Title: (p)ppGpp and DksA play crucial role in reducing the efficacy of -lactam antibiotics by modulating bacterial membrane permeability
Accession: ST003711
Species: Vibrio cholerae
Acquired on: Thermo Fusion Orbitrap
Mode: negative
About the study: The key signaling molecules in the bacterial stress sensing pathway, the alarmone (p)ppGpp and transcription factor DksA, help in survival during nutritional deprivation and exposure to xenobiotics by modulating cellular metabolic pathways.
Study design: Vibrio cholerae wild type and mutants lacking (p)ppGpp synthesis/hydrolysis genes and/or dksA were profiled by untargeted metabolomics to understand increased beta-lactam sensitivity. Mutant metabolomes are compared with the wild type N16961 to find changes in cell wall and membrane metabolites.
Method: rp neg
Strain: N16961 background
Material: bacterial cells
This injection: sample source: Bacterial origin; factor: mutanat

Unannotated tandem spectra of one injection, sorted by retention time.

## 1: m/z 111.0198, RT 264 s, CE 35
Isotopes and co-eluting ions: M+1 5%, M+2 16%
```text
53.978  59;
59.463  54;
73.868  63;
79.278  53;
79.476  55;
91.178  64;
111.019  100
```

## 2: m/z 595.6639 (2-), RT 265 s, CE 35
```text
78.959  38;
88.040  2;
96.969  8;
111.020  10;
127.051  2;
128.035  3;
145.062  2;
158.925  22;
174.980  2;
176.936  4;
181.098  2;
207.077  2;
272.957  14;
305.018  7;
323.028  8;
343.994  2;
384.984  13;
402.995  27;
403.997  3;
442.194  10;
460.205  3;
586.658  5;
587.159  3;
595.663  100;
603.262  12;
604.267  3;
788.332  9;
789.336  3
```

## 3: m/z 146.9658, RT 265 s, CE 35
```text
61.988  100
```

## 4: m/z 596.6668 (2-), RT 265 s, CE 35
```text
78.959  89;
88.040  9;
96.969  14;
111.020  22;
127.051  5;
128.035  6;
145.062  4;
158.925  54;
176.936  11;
181.098  4;
207.077  5;
272.957  31;
305.018  13;
323.028  16;
384.984  23;
385.987  6;
402.995  53;
403.998  13;
442.194  15;
443.199  9;
460.205  4;
587.161  7;
587.659  5;
596.666  100;
603.263  15;
604.266  15;
788.331  6;
789.336  15
```

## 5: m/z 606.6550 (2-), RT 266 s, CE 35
```text
78.959  58;
96.969  12;
109.579  5;
111.020  11;
135.112  6;
136.417  5;
155.247  6;
158.925  34;
173.555  11;
182.829  6;
209.366  5;
272.957  16;
305.018  5;
323.028  13;
353.142  5;
384.985  20;
402.995  54;
424.978  8;
464.176  7;
482.188  7;
573.238  7;
606.653  100;
625.248  13;
633.483  5;
711.467  7;
810.312  15;
811.315  8;
872.365  6
```

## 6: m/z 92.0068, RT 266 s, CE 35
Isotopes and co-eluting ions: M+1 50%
```text
51.984  83;
54.248  85;
54.875  88;
64.662  100;
67.832  96;
74.166  92;
82.572  80;
84.096  82
```

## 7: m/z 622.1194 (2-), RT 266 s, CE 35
```text
50.377  24;
78.959  45;
85.097  25;
97.280  24;
111.020  49;
141.464  25;
173.543  46;
175.948  26;
241.902  23;
300.829  30;
305.597  26;
402.994  76;
413.908  59;
456.913  57;
467.452  22;
509.061  29;
564.589  43;
571.090  36;
600.123  100;
600.626  42;
622.120  43;
770.070  26;
841.253  30;
1021.933  24;
1152.171  26;
1202.671  30
```

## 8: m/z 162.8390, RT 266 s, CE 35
```text
52.411  42;
61.520  42;
61.988  100;
62.385  45;
63.785  44;
76.758  45;
80.920  52;
90.205  45;
96.665  41;
111.494  46;
127.617  40;
142.589  37;
151.488  38;
162.839  92
```

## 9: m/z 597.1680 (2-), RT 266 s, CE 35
```text
78.959  100;
96.969  17;
111.020  22;
128.035  8;
158.925  47;
173.544  16;
176.936  9;
252.108  7;
272.957  21;
274.961  7;
305.018  10;
323.028  11;
384.984  19;
402.995  46;
403.997  18;
405.000  15;
442.195  14;
443.197  9;
475.892  7;
587.663  16;
597.168  74;
605.268  11;
625.770  8;
777.385  8;
789.338  9;
790.338  7;
790.418  7;
955.252  7
```

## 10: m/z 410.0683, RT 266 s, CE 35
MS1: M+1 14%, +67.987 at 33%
```text
56.890  24;
112.985  31;
134.089  22;
147.997  22;
190.832  31;
274.094  100;
296.075  47;
303.375  21;
334.085  25;
360.886  32
```

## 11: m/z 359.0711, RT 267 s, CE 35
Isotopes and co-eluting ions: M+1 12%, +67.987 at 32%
```text
60.074  27;
61.988  100;
64.007  28;
89.024  34;
94.871  30;
171.221  32;
221.012  32;
229.895  31;
260.987  32;
274.093  87;
302.180  33
```

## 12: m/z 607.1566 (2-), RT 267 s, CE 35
```text
54.939  12;
72.328  12;
78.959  100;
96.969  18;
99.499  12;
111.020  15;
149.984  14;
149.991  12;
150.010  12;
158.925  48;
196.951  12;
212.171  12;
246.778  11;
272.956  18;
305.019  13;
323.029  20;
332.007  11;
384.984  18;
400.146  12;
402.995  77;
424.976  25;
453.868  12;
464.176  13;
482.188  15;
607.156  84;
702.745  15;
810.315  25;
1210.380  13
```

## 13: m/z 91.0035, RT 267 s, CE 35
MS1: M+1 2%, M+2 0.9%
```text
50.528  99;
63.965  87;
67.964  92;
76.088  97;
85.724  100
```

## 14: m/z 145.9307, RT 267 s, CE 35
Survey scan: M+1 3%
```text
61.988  100;
64.904  24;
123.141  30;
124.119  28;
129.030  26
```

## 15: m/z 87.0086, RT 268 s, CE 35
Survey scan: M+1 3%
```text
55.557  79;
56.272  76;
56.736  81;
63.544  76;
69.649  92;
73.474  84;
76.835  79;
82.545  100;
87.008  100
```

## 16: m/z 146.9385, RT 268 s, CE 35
```text
61.988  100
```

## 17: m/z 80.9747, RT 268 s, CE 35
```text
51.402  94;
63.190  100;
76.712  93
```

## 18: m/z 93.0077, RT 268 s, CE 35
```text
52.971  83;
54.314  79;
56.518  85;
57.410  82;
58.614  89;
61.039  89;
69.883  81;
73.342  83;
90.824  100
```

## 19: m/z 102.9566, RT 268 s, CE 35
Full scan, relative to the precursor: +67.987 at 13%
```text
53.886  89;
55.286  88;
58.459  83;
59.378  90;
67.424  92;
68.531  89;
69.979  84;
72.356  100;
90.869  88;
96.236  96;
97.353  89
```

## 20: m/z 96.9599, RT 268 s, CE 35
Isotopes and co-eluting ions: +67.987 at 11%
```text
70.066  6;
78.959  85;
79.957  52;
82.887  5;
96.960  100
```

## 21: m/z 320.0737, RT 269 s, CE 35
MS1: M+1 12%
```text
61.988  100
```

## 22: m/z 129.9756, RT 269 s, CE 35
```text
61.988  100
```

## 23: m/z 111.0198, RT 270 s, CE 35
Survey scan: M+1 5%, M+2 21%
```text
52.999  45;
68.935  42;
82.046  43;
111.020  100
```

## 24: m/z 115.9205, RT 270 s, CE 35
```text
54.020  31;
56.031  32;
74.024  44;
99.850  35;
99.925  100;
106.904  33;
115.920  60
```

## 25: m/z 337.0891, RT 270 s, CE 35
```text
61.988  73;
64.948  71;
68.926  75;
136.009  76;
149.983  86;
149.996  100;
150.003  77;
150.010  85;
150.017  80;
192.772  69;
194.132  69
```

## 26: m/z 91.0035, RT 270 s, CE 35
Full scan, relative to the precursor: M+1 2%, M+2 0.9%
```text
59.746  90;
69.268  100;
80.143  83;
87.110  85
```

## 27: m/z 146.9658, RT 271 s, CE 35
```text
61.988  100
```

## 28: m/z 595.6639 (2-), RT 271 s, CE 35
```text
78.959  40;
88.040  3;
96.969  7;
111.020  10;
127.051  3;
128.035  3;
145.061  2;
158.925  25;
176.936  4;
181.098  2;
207.077  2;
272.957  14;
305.018  7;
323.028  8;
331.162  2;
343.994  2;
384.984  12;
402.995  27;
403.998  2;
442.194  11;
460.203  3;
586.659  4;
587.159  4;
595.663  100;
603.263  12;
604.266  3;
788.331  10;
789.332  4
```

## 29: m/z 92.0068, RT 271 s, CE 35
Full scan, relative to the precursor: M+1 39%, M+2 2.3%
```text
55.142  88;
57.963  99;
71.020  87;
75.583  87;
82.202  100
```

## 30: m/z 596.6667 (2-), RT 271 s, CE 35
```text
78.959  100;
88.040  7;
96.969  18;
111.020  21;
127.051  8;
128.034  6;
158.925  59;
176.935  11;
192.990  5;
272.957  37;
305.018  12;
306.021  6;
323.029  16;
343.994  8;
384.984  31;
385.988  8;
402.995  53;
403.996  13;
442.193  19;
443.198  12;
587.159  12;
587.662  6;
596.666  98;
603.262  20;
604.266  27;
605.268  7;
788.326  7;
789.334  19
```

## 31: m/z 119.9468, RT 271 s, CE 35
```text
61.109  10;
61.988  100;
66.142  9;
67.819  9;
67.955  8;
69.868  9;
70.544  10;
75.972  8;
93.387  9;
98.429  9;
107.694  10;
111.508  10
```

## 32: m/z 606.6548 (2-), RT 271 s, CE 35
```text
56.499  8;
60.189  9;
60.669  8;
63.398  9;
71.594  8;
74.362  9;
76.142  9;
78.959  54;
79.574  8;
96.969  10;
128.617  8;
148.769  9;
158.925  17;
217.856  8;
265.443  9;
271.049  9;
272.957  15;
384.985  9;
402.994  52;
427.548  8;
482.188  10;
492.498  9;
606.654  100;
617.220  10;
670.181  9;
807.395  10;
810.316  18
```

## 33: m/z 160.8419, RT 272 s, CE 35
```text
84.976  23;
92.038  26;
104.986  36;
160.842  100
```

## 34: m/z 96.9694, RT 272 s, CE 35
```text
68.898  9;
78.959  100;
79.957  62
```

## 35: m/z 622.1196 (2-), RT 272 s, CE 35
```text
60.107  29;
61.988  28;
63.505  26;
63.950  27;
65.162  28;
75.079  27;
78.959  35;
99.660  24;
126.253  25;
132.156  25;
167.258  25;
188.556  27;
194.558  24;
255.427  24;
292.590  32;
299.918  31;
402.994  83;
413.905  32;
456.914  47;
564.586  36;
571.592  34;
600.126  100;
600.622  34;
622.121  35;
627.747  26;
640.778  30;
648.826  27;
786.242  31
```

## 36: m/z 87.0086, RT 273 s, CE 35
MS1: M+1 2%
```text
51.208  75;
53.819  80;
56.106  85;
62.815  84;
72.314  80;
87.008  100
```

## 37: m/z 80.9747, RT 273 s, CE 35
```text
59.458  98;
63.938  85;
65.271  100;
75.974  85
```

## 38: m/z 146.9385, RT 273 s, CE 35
```text
61.988  100
```

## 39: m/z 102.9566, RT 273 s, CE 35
```text
52.261  81;
53.044  100;
54.046  97;
56.510  92;
59.341  90;
80.152  84;
81.525  87
```

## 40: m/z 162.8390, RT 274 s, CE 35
```text
61.988  64;
117.086  39;
118.992  56;
135.045  35;
162.839  100
```

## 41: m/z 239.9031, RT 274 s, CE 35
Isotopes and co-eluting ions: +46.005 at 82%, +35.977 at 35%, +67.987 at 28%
```text
58.105  94;
62.323  85;
64.105  73;
67.986  70;
71.274  79;
78.505  72;
78.801  72;
79.552  72;
80.592  71;
84.598  71;
101.348  86;
108.780  77;
140.400  80;
149.988  100;
157.277  72;
173.657  81;
198.822  73;
236.347  85
```

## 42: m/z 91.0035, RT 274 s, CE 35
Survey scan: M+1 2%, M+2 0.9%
```text
53.589  100;
63.107  98
```

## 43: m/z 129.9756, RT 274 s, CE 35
```text
61.988  100
```

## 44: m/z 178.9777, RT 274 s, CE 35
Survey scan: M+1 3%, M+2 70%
```text
51.488  15;
54.568  15;
58.276  20;
72.200  14;
80.333  15;
90.283  18;
90.998  94;
91.253  15;
94.060  16;
95.398  15;
95.852  15;
107.517  15;
111.440  18;
134.988  100;
135.709  15;
139.405  17;
147.679  17
```

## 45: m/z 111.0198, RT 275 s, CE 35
```text
70.022  49;
78.981  60;
93.922  49;
94.039  52;
111.019  100
```

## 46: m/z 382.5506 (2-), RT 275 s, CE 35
```text
52.844  8;
58.492  8;
60.935  8;
78.959  100;
96.969  8;
98.823  7;
111.490  7;
119.340  8;
123.203  8;
134.047  33;
158.925  10;
193.214  9;
218.435  7;
332.406  9;
339.077  10;
357.087  9;
410.511  10;
415.500  8;
601.836  8;
686.143  17;
695.416  8;
709.464  9
```

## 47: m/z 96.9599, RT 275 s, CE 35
```text
67.027  6;
78.959  71;
79.957  33;
83.976  5;
96.960  100
```

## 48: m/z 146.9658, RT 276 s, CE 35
```text
61.988  100
```

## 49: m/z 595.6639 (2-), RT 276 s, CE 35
```text
78.959  39;
88.040  2;
96.969  8;
111.020  12;
128.035  4;
145.061  2;
158.925  25;
176.936  5;
181.098  2;
207.077  3;
238.119  2;
272.957  15;
305.017  7;
323.028  9;
331.162  3;
343.994  2;
384.984  15;
402.995  30;
403.998  2;
442.194  12;
460.205  2;
586.658  5;
587.158  4;
595.663  100;
603.263  14;
604.265  3;
788.331  8;
789.330  2
```

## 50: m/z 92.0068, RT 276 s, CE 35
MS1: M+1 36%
```text
50.768  78;
55.436  77;
60.608  100;
63.432  85;
64.920  73;
68.640  84;
72.641  61
```

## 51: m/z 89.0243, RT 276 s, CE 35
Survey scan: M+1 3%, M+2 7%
```text
59.083  12;
69.966  12;
70.991  10;
89.024  100
```
